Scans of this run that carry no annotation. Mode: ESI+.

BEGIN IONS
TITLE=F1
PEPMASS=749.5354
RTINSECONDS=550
101.0232 5
175.1446 5
259.2022 6
313.2780 7
322.8652 5
469.2679 6
495.2770 11
523.2308 5
537.4485 7
557.9235 5
590.4907 8
623.2189 5
667.2626 9
671.6141 6
709.3754 21
710.3694 8
711.3815 6
749.5383 100
END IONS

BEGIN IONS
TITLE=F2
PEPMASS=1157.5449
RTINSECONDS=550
158.9630 5
163.1233 5
226.9482 5
335.2519 5
450.6560 5
535.1854 6
535.2697 100
535.4432 5
536.2719 65
537.2852 7
586.3328 5
607.0479 5
623.2822 67
624.2879 27
625.2768 7
636.1771 5
912.0784 5
1109.1176 5
END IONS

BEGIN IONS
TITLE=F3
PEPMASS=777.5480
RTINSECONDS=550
183.0658 9
184.0365 10
288.9246 8
295.2650 9
315.1231 8
369.2420 8
449.9718 9
466.5134 8
497.3098 26
611.2528 8
623.7606 8
641.1538 8
653.3823 8
705.0782 9
773.2846 9
775.5240 12
775.5870 12
777.5442 100
END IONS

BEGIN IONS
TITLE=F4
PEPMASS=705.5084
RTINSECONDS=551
144.9291 2
226.9489 8
243.1332 2
285.2354 2
288.9314 3
333.2506 3
336.2313 3
398.8723 3
430.9112 5
435.3538 3
484.2935 3
579.2650 3
647.1955 3
651.4557 3
686.6400 3
702.5978 4
703.3917 4
705.5104 100
END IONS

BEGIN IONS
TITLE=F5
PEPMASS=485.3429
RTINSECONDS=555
158.9636 8
288.9247 5
352.8977 5
414.7930 4
437.2289 4
438.8952 4
439.2622 8
441.1314 10
442.1296 6
443.1366 8
443.8250 4
447.0580 4
467.8143 4
482.3001 8
482.7955 5
483.2246 6
483.3529 5
485.3447 100
END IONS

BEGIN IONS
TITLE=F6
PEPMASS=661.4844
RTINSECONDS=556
150.0972 2
162.0981 2
212.1955 3
235.1863 2
255.1170 2
299.2802 2
314.1842 2
374.8857 2
411.8716 2
446.9837 2
481.7786 2
499.2024 2
615.5170 2
640.4903 2
649.3495 2
658.5295 3
659.0850 2
661.4854 100
END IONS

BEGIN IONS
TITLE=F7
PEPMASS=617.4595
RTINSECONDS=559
209.0786 1
223.2247 1
270.1361 1
309.1069 1
342.2116 2
343.1880 1
364.2945 1
392.2852 1
501.7488 1
522.5936 1
599.5927 1
613.4663 1
614.5059 2
614.5179 2
614.8704 1
615.5142 2
615.7240 1
617.4595 100
END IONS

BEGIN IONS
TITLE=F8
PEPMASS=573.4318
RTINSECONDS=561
197.9606 9
212.1953 7
221.1065 7
264.1312 7
281.2959 8
288.9211 9
332.3102 7
404.7888 11
437.1733 7
469.4512 7
528.0087 7
547.7218 11
554.5365 7
570.5715 7
571.3513 7
571.4592 7
571.5371 13
573.4328 100
END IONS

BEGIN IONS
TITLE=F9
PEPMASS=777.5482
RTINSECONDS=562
173.0987 2
185.0450 2
239.2275 2
263.2295 2
275.2072 2
313.2737 5
338.2724 2
469.2735 3
470.2842 2
497.3079 18
498.3104 5
521.3101 6
522.3066 4
522.5946 2
733.4457 2
774.5428 2
775.5328 3
777.5460 100
END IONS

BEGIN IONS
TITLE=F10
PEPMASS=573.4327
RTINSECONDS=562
143.1328 5
147.1152 4
197.0432 4
212.1924 3
226.9612 3
245.2293 4
252.1942 4
253.0737 3
253.2130 4
317.0692 3
370.9688 3
416.1396 3
459.3079 3
570.5361 5
571.2441 4
571.4418 4
571.5616 4
573.4318 100
END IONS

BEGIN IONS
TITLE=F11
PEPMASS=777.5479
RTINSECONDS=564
203.0529 1
226.9484 1
239.2364 2
243.0821 1
313.2760 5
314.2740 2
469.2723 3
497.3094 8
498.3165 2
521.3094 5
523.3184 1
653.3723 1
691.4202 1
693.4182 1
733.4473 3
734.4534 2
775.5394 3
777.5482 100
END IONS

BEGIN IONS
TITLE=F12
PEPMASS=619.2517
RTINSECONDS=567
449.2301 14
463.2101 21
477.1542 16
477.2242 19
501.2318 23
503.2167 20
507.2430 14
521.2081 23
533.2556 23
535.2377 17
535.2912 14
549.3441 14
550.2565 100
551.2559 29
617.2422 26
617.4381 29
617.4554 22
619.2604 42
END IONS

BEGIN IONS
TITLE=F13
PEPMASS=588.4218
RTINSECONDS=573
157.1443 8
203.0502 9
226.9481 10
234.1787 15
274.0428 9
313.2749 16
317.2498 8
322.2716 8
334.2466 8
335.3683 9
337.2747 14
377.2293 15
378.2491 11
469.3216 8
481.2565 10
543.3827 9
585.4242 16
588.4212 100
END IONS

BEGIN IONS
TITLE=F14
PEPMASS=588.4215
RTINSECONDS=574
131.1005 9
147.1151 9
177.1626 9
184.8960 9
257.2638 17
313.2701 24
337.2765 12
377.2328 24
477.7802 10
532.7657 9
570.4934 10
574.5546 10
574.6224 10
575.5045 15
585.3952 9
586.4657 9
586.8638 9
588.4203 100
END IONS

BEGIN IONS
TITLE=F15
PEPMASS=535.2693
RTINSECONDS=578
226.9542 3
376.1774 2
420.2221 2
433.1974 4
434.2477 2
435.2558 6
437.2660 2
447.2178 5
448.2206 4
461.2369 3
506.2317 4
507.2757 10
508.2769 5
517.2476 2
520.2553 2
533.2519 7
533.3233 5
535.2686 100
END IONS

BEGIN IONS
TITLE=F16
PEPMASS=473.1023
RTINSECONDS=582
116.0539 8
128.1412 4
170.1005 4
172.1144 41
174.1241 5
200.9458 4
204.1181 5
206.0877 6
230.9354 5
270.0380 4
286.0351 4
288.0298 6
336.8170 4
344.9268 6
396.1717 4
470.2925 4
471.1004 100
473.1013 62
END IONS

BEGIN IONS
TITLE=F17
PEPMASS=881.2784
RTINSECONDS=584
116.0485 14
172.1131 17
174.1215 9
186.1214 9
226.9507 20
241.0460 9
318.1796 9
365.2258 10
382.3209 9
471.1045 100
471.4731 12
472.1065 30
473.1043 51
474.0981 23
478.1809 9
608.4513 9
627.4744 9
861.5442 9
END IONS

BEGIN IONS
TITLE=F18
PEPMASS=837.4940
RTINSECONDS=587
109.0609 10
111.0822 12
137.0950 10
158.9649 17
226.9520 33
254.1609 11
349.2033 14
405.2296 12
430.9134 16
555.3034 11
566.2851 10
566.8848 25
583.2463 23
634.8723 12
661.4608 13
662.4562 11
714.5062 11
837.4963 100
END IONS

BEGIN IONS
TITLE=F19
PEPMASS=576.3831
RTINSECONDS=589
226.9514 10
227.1463 10
250.2669 11
254.2848 11
338.2946 11
366.2766 10
378.2264 14
396.7843 10
439.1495 9
453.7374 10
534.3940 9
541.4057 9
565.9017 11
573.4002 19
573.4589 11
574.4007 12
574.4616 14
576.3842 100
END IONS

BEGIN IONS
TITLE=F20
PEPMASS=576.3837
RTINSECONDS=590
109.1025 7
254.1483 8
365.2320 7
373.8766 6
411.2456 7
444.9409 9
446.2138 7
469.9345 8
504.8031 7
552.7175 7
560.5388 8
562.2240 8
562.5412 8
573.4013 18
573.9080 12
574.4111 9
574.4417 12
576.3821 100
END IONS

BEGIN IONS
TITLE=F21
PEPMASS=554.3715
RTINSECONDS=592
123.9428 17
221.1420 15
380.2843 16
413.2498 12
418.8741 15
423.2383 13
528.4971 15
534.5317 15
536.3296 15
536.5276 14
537.0009 24
539.4990 15
540.8497 15
544.3965 16
551.3956 21
551.6257 13
552.3806 21
554.3692 100
END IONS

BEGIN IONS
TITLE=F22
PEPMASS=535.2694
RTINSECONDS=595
158.9685 6
201.0868 6
207.0288 6
235.9803 6
269.8712 6
420.1891 6
435.2515 6
435.3162 7
447.2166 9
448.2507 9
462.2324 9
498.8195 7
507.2745 10
532.3545 28
532.8536 8
533.2498 12
533.3603 9
535.2700 100
END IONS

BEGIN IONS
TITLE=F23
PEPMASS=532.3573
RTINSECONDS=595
226.9482 16
235.1373 8
237.0670 7
294.9469 7
318.7903 7
355.3769 7
385.2607 8
392.9713 8
396.9664 7
502.3864 7
506.2795 8
507.2708 21
521.8657 8
529.3355 7
529.4183 10
529.4635 7
530.3504 8
532.3556 100
END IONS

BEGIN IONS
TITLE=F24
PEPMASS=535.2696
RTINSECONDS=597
329.2453 6
389.7206 7
433.2391 6
434.2016 6
434.2469 8
435.2489 6
447.2143 10
448.2701 7
465.2112 12
507.2309 6
507.2722 7
507.3506 6
532.3583 48
532.8583 28
533.2546 10
533.2989 6
533.3583 11
535.2686 100
END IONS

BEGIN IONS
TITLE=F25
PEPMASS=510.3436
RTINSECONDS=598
135.0796 7
223.1414 7
240.2617 7
261.1412 8
284.2848 7
329.2516 7
353.0919 8
375.1937 6
414.2660 6
441.2790 6
471.0870 8
490.5241 6
499.3577 8
507.3707 11
507.8725 7
508.3512 10
508.5797 80
510.3442 100
END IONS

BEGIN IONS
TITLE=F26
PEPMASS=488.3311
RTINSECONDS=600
217.9247 7
254.1450 8
273.9539 5
334.8402 6
351.2138 8
351.3699 6
351.6945 7
353.0956 7
370.8806 6
376.8803 6
422.8984 6
430.9132 7
449.7944 8
468.3866 7
477.8500 9
485.3548 7
485.8275 6
488.3305 100
END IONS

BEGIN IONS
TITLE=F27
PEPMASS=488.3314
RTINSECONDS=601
129.0960 1
133.0815 2
144.0749 2
199.0992 1
210.1166 2
276.1622 1
284.8925 1
351.1949 3
352.2099 1
358.2719 2
404.9250 2
433.7066 1
443.2546 1
477.8443 3
485.3447 2
486.2049 1
486.3486 1
488.3312 100
END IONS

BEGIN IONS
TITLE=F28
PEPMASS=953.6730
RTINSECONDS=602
258.2897 9
336.2584 7
371.1643 7
397.2322 7
415.7743 6
436.9581 11
442.8775 6
444.1811 7
465.2089 6
466.5288 10
475.3257 7
489.1541 7
495.4337 8
522.5841 7
534.4580 6
908.3793 7
951.5487 9
953.6731 100
END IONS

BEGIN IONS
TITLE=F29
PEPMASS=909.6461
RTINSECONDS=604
226.9509 12
362.9202 5
494.5635 4
575.2717 3
634.8718 5
777.5557 5
778.7567 3
779.5567 3
799.7184 3
839.4869 8
840.4965 3
844.7780 3
851.6063 3
905.7067 5
906.5106 3
907.4865 4
907.7899 3
909.6469 100
END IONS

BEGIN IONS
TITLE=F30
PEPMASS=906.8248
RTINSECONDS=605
105.0678 33
155.1374 32
158.9635 52
187.0212 33
226.9529 83
305.2696 35
416.3060 31
437.2618 45
448.8535 36
585.2391 31
702.8604 45
770.8952 34
834.4491 36
839.4888 100
840.4767 41
841.4971 31
903.6192 47
904.5854 40
END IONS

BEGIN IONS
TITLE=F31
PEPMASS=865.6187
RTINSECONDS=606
191.1207 6
226.9497 10
309.2397 6
320.8654 11
326.9944 5
346.0995 6
430.7933 6
527.9304 6
634.8713 5
661.4910 5
696.3848 6
726.6764 6
728.7899 7
751.4515 6
822.7615 6
848.5986 7
863.5696 7
865.6204 100
END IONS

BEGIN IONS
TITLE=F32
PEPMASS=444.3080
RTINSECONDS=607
73.9479 7
124.1201 10
133.1044 8
158.9659 9
178.1522 6
221.1449 9
242.9252 7
262.9034 8
277.1321 8
304.8976 8
441.3357 6
441.5381 8
442.3111 12
442.3389 6
442.7978 8
444.3029 100
END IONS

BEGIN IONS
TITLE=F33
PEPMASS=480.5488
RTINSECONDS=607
184.8933 6
199.9932 6
227.9597 5
230.9262 5
256.3007 5
284.3316 5
334.0684 7
384.3391 7
393.3659 5
422.9801 5
439.1349 9
441.1491 5
443.1246 7
444.3134 7
444.8123 7
463.4127 6
478.5554 5
480.5505 100
END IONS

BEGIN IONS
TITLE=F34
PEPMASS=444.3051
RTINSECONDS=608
164.0575 6
226.9471 6
260.8870 6
270.3159 5
306.8941 4
396.4034 6
400.9934 5
426.2611 5
433.3174 8
441.2620 6
441.3267 19
442.7642 7
444.3031 100
END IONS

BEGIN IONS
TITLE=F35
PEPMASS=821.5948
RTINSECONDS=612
158.9659 3
226.9490 5
236.1538 3
313.2531 3
313.3166 3
402.2339 3
465.3203 4
466.5318 3
591.4925 3
648.4845 3
691.4774 3
752.3847 3
752.5321 6
817.5141 5
817.6403 4
818.5175 5
819.5374 6
821.5954 100
END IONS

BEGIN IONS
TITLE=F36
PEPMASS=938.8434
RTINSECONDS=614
189.1584 5
226.9524 9
336.1889 5
410.8256 5
430.9059 5
463.2875 5
466.5329 100
467.5364 44
468.5398 16
495.2917 5
663.4376 5
722.7811 5
742.3893 5
770.8302 5
807.5262 4
936.6384 5
937.1203 5
938.8459 9
END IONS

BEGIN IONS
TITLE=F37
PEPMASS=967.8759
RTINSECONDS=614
226.9508 7
274.0856 5
290.2080 5
420.8970 7
493.4906 6
494.5660 100
495.3012 63
495.4413 7
495.5660 52
496.3037 18
496.5732 13
497.6022 5
537.4574 5
549.4838 6
578.4999 6
702.5803 5
702.8810 5
967.8856 6
END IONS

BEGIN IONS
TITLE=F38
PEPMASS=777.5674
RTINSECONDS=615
226.9500 1
283.1583 1
294.9435 2
306.1674 2
362.9250 2
439.3577 1
497.3004 2
523.5905 2
672.8420 1
710.2084 1
758.5962 1
763.5740 1
773.6221 1
774.5205 2
774.8680 2
775.5367 3
775.8828 1
777.5680 100
END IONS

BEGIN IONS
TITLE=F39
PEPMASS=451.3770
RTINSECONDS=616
90.9816 7
245.0486 6
277.2315 5
313.1757 5
314.8333 6
317.8884 6
371.1758 6
378.3228 6
407.3315 6
413.2596 12
419.2309 6
430.8636 6
431.2933 6
443.2586 5
451.3754 100
END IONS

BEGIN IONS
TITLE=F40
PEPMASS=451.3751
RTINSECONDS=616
223.1176 6
253.1464 5
336.9887 5
381.2901 5
382.9319 5
413.2626 10
414.2658 6
427.2069 5
451.3734 100
END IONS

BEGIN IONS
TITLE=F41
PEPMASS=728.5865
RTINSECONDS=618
133.0838 37
209.2052 44
236.1516 100
237.1436 39
285.2463 40
286.2547 40
343.1253 37
393.2713 40
446.3429 37
454.8824 39
519.0915 52
592.5079 42
605.5502 37
682.5049 39
685.4414 83
708.5770 88
709.5705 41
725.5127 84
END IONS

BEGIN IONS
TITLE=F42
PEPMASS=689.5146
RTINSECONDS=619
194.0818 2
216.9211 2
263.1423 3
289.9267 2
350.1882 2
366.8822 2
371.3445 2
418.8683 2
444.2314 2
466.5276 2
622.4040 2
654.8787 2
686.4472 3
687.3200 2
687.4459 3
687.4932 2
687.9232 2
689.5159 100
END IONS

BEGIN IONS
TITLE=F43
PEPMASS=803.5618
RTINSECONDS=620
183.0793 10
226.9493 31
239.2387 10
263.1263 13
363.2962 10
430.9038 16
431.2482 10
497.3177 27
498.3078 15
522.5955 11
547.3268 12
634.8699 13
732.2837 12
733.5358 10
735.3677 11
790.5598 9
801.5422 14
803.5615 100
END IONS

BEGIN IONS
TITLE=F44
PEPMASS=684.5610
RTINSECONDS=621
147.0887 25
177.1364 32
226.9539 30
285.2388 22
362.9321 25
406.1878 25
522.5978 24
538.8245 23
575.3867 25
614.5148 24
615.5532 26
643.4037 26
657.8059 24
667.5247 24
680.8009 23
681.4736 36
682.4952 38
684.5587 100
END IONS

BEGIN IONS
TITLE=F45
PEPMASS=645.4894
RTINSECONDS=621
156.1083 3
179.1873 4
188.1007 3
189.0929 4
217.7633 3
226.9464 7
235.1252 3
243.2077 3
263.1231 4
360.2564 3
366.2917 4
430.9207 3
572.2020 3
578.4989 4
642.4728 4
642.5709 3
643.3401 3
645.4912 100
END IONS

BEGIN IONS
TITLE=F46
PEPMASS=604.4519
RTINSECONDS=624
142.1180 11
146.1200 9
212.0970 10
226.9523 11
227.2513 11
234.1815 10
252.8776 14
329.2517 14
336.9294 19
447.9900 10
489.1501 10
569.3776 9
594.3848 10
601.4603 57
601.7930 9
601.9590 11
602.4674 38
604.4519 100
END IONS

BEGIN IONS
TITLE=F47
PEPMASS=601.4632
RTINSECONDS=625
213.1998 2
226.9525 4
283.2824 2
305.1516 2
353.0995 2
357.2368 2
388.3179 2
394.2668 2
413.0436 2
463.8921 3
489.8104 2
494.9511 2
522.6757 2
556.4719 2
565.3193 2
587.8326 2
596.9153 2
601.4627 100
END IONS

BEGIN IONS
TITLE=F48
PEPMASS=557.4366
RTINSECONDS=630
136.1178 10
142.9446 9
211.1961 8
226.9510 7
228.9523 7
230.8535 7
283.2888 11
285.3090 9
286.8070 8
340.3582 10
352.9308 11
486.4942 8
498.8859 9
519.0095 11
534.2874 9
554.3661 9
555.0261 9
557.4355 100
END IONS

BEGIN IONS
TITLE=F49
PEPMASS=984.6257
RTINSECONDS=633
226.9483 17
238.1198 35
239.1212 13
252.1938 8
362.9210 6
404.9252 5
430.9092 7
466.3087 6
467.3182 26
495.5686 8
749.4456 6
773.4368 7
777.5443 6
821.5361 6
822.5397 5
981.7263 6
982.7169 7
984.6311 100
END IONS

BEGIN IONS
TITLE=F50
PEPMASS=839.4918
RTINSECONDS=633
158.9622 18
161.0178 9
226.9511 28
294.9437 9
305.2455 9
388.8516 8
394.2194 11
466.5261 9
469.2746 9
535.2546 20
566.8852 20
583.2516 41
584.2661 16
684.4669 8
702.8788 16
836.6876 10
837.5709 13
839.4893 100
END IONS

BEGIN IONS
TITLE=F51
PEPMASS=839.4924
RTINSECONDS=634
158.1140 5
226.9502 35
394.9309 7
397.2323 6
430.9164 12
531.3293 6
566.8925 6
568.8986 7
583.2527 20
624.2678 5
634.8662 8
669.8873 6
692.3573 6
702.8530 8
835.7781 7
836.6999 6
837.5589 12
839.4877 100
END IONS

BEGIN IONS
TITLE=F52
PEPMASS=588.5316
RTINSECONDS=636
175.1421 4
226.9553 7
252.1248 4
258.8979 5
258.9556 4
265.0702 4
265.2517 4
275.1941 4
313.2703 10
336.3717 5
388.8437 4
454.8869 4
456.8350 4
509.3297 4
510.3228 4
574.5532 7
584.8909 5
588.5291 100
END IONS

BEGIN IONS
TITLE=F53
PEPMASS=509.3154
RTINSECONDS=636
141.9637 13
184.8908 9
226.9506 20
230.0381 8
279.1771 9
290.1574 13
306.8924 9
309.1770 10
441.2917 10
453.7822 8
464.2566 10
471.0998 9
474.8053 10
476.7936 9
506.3372 10
506.5563 12
507.4410 10
509.3137 100
END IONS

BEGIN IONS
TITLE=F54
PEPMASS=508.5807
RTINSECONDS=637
186.0807 7
226.9515 5
248.1366 7
306.9018 6
355.2495 6
374.1421 6
395.8293 5
439.1494 5
447.8128 8
451.3366 5
464.8828 6
465.3507 5
474.7532 7
493.5529 6
500.8310 7
505.3468 13
506.5793 5
508.5833 100
END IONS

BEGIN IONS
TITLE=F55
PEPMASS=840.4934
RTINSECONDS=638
158.9644 30
198.9729 13
226.9545 55
335.2666 13
362.9241 19
410.8743 15
566.8811 21
583.2574 72
584.2567 13
634.2732 18
634.8754 35
660.8210 13
702.8651 51
703.3671 13
770.8514 13
838.5707 17
838.6376 95
840.4965 100
END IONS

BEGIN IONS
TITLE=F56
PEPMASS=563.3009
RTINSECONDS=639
158.9671 38
196.2057 16
208.2060 50
226.9520 39
236.2343 13
264.2721 12
292.2921 12
294.9399 20
362.9264 55
430.9115 48
530.5157 16
535.2722 24
548.5411 62
549.5508 21
560.4023 12
560.5016 57
561.5050 18
563.3021 100
END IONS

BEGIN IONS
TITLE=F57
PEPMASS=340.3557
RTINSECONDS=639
240.9039 5
254.2466 5
273.1936 5
284.2916 5
302.1862 5
337.6734 4
338.2689 8
338.3442 10
340.3568 100
END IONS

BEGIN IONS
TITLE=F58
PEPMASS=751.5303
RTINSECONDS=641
107.0952 13
203.1837 13
401.2846 11
416.3304 11
449.3091 13
456.8628 13
474.3752 19
494.4950 11
496.3600 13
619.8695 13
709.3813 100
710.3776 33
711.3768 58
712.3767 19
734.5911 13
736.6146 12
749.4965 21
751.5225 28
END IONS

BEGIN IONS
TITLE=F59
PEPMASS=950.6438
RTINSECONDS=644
162.0549 10
226.9406 11
238.1191 62
239.1243 19
252.1925 14
256.1273 19
336.9158 10
362.9310 15
446.9120 11
467.3236 42
468.3268 21
494.5723 13
506.3087 20
738.4614 22
739.4547 12
947.6468 15
947.7141 11
950.6459 100
END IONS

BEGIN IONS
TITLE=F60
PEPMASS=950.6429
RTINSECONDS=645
234.1805 4
235.1771 5
238.1201 61
239.1220 15
252.1925 11
256.1304 10
453.1186 3
465.3294 4
467.3256 28
468.3275 8
506.3055 5
522.5862 5
527.2722 9
607.4026 3
738.4653 6
740.4478 6
741.4606 4
950.6434 100
END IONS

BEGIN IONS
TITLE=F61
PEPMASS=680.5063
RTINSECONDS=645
185.0343 13
200.0582 8
208.0928 8
215.1455 13
285.0742 10
401.1374 8
439.2371 8
446.8785 8
605.5633 9
614.3917 8
638.2294 10
650.4149 9
662.4882 8
677.4380 19
677.4846 12
678.3624 8
678.5050 9
680.5013 100
END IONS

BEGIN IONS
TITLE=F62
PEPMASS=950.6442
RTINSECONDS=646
90.9759 5
174.9393 5
181.0437 5
238.1197 100
239.1212 23
252.1949 20
256.1317 5
444.8611 5
467.3209 36
468.3288 10
469.3214 8
522.5952 5
608.4023 8
648.3608 5
738.4661 16
739.4545 8
863.3330 5
950.6433 100
END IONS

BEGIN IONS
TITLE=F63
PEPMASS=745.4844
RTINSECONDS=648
158.9671 14
211.2079 12
219.0928 11
226.9502 28
336.9293 18
430.9072 14
467.1599 11
469.2762 25
494.5691 13
522.5958 15
534.3707 12
640.7960 12
709.3802 59
741.5377 14
742.4984 13
742.5687 15
743.4858 13
745.4853 100
END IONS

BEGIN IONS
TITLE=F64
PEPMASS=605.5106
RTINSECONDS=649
204.0584 2
226.9491 3
243.9438 2
266.2477 2
337.8625 2
362.9319 3
392.3207 2
420.7810 2
438.7781 2
537.2742 4
571.3688 2
588.5257 2
602.3200 2
602.4424 2
602.4610 3
602.5154 2
603.4059 5
605.5105 100
END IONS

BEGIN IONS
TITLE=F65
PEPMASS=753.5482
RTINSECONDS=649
226.9469 10
229.1393 8
309.0508 8
405.3416 8
442.2955 10
496.3556 9
523.3309 8
538.2747 7
671.4695 7
709.3786 26
710.3840 16
711.3803 45
712.3784 19
716.6356 7
749.5600 9
750.5808 12
751.5280 28
753.5468 100
END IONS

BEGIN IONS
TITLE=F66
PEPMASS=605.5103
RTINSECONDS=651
107.0499 3
133.0655 3
179.1366 3
200.9530 4
264.2639 3
298.8842 3
321.3150 3
336.9121 3
354.2674 3
399.2659 3
506.5978 3
508.5618 3
537.3102 3
589.5388 3
591.5977 3
602.5693 3
603.4099 10
605.5106 100
END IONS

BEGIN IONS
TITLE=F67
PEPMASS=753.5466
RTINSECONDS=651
226.9470 17
253.1022 9
289.1310 9
331.1467 10
430.9166 12
469.2918 9
474.3803 9
497.3074 13
513.3757 9
653.2400 8
709.3743 40
710.3817 35
711.3795 48
712.3741 17
727.4712 10
750.4048 12
751.5318 15
753.5458 100
END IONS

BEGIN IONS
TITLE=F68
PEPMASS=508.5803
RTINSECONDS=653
170.1939 3
208.1184 3
226.9516 4
228.0244 3
251.2090 3
270.3107 4
280.3120 3
306.8911 6
344.6754 3
441.2945 3
442.3192 3
464.5179 3
466.2138 3
471.7933 3
506.2661 3
506.5169 3
506.5717 8
508.5814 100
END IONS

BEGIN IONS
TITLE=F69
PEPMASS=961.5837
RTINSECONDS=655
172.1155 6
226.9464 6
234.1860 8
317.9274 6
363.9213 6
365.1062 6
383.2691 8
488.8299 8
646.7699 8
659.3543 16
660.3689 7
705.3350 8
707.3968 6
746.5220 7
797.2495 6
957.6375 6
957.7014 10
961.5854 100
END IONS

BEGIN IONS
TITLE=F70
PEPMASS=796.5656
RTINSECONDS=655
158.9635 19
226.9514 25
252.8710 10
279.1935 11
320.8643 21
321.8680 12
458.3997 11
520.2938 12
538.3392 11
666.5321 16
698.3505 11
707.5536 21
712.5175 12
777.6073 12
779.5269 13
793.6960 14
794.5548 10
796.5636 100
END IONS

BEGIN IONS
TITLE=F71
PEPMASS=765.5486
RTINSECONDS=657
226.9482 10
302.2483 6
422.2643 6
423.8445 5
462.7994 5
469.2750 6
470.2787 7
497.2917 8
498.8962 5
509.3124 7
512.2488 5
522.6001 10
523.5914 8
537.3356 8
580.9473 7
636.2193 6
763.5384 8
765.5476 100
END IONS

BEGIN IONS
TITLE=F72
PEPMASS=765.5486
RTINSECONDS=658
158.9601 17
185.0476 8
226.9506 19
243.0834 8
313.2746 8
317.1896 8
352.9048 8
469.2819 21
472.3794 9
497.3143 18
509.3101 10
514.3522 10
522.5966 8
523.6056 12
537.3413 22
762.8097 10
763.5248 9
765.5466 100
END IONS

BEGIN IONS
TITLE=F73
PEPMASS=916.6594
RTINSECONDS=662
104.0502 17
158.9679 32
168.1024 20
182.9661 19
204.1351 57
252.1941 86
306.8923 28
433.3385 52
494.5574 32
591.4958 23
592.2561 20
623.2437 18
705.4396 18
777.5440 19
790.0577 18
913.7286 19
914.0930 20
916.6632 100
END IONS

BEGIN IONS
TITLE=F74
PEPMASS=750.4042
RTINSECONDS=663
226.9503 16
362.9218 16
387.2008 9
401.2886 10
408.8876 10
495.5695 14
509.5765 13
512.3704 11
523.3104 9
544.8331 9
636.4402 10
709.3786 100
710.3853 58
711.3745 45
712.3805 16
732.5776 9
746.8531 12
747.5968 9
END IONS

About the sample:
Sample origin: Cyanobacteria
Mass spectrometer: maXis
Preparation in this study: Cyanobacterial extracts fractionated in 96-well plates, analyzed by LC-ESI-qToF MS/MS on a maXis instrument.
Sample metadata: method: LC-ESI-qToF MS/MS, maXis
Dataset: Cyanobacteria
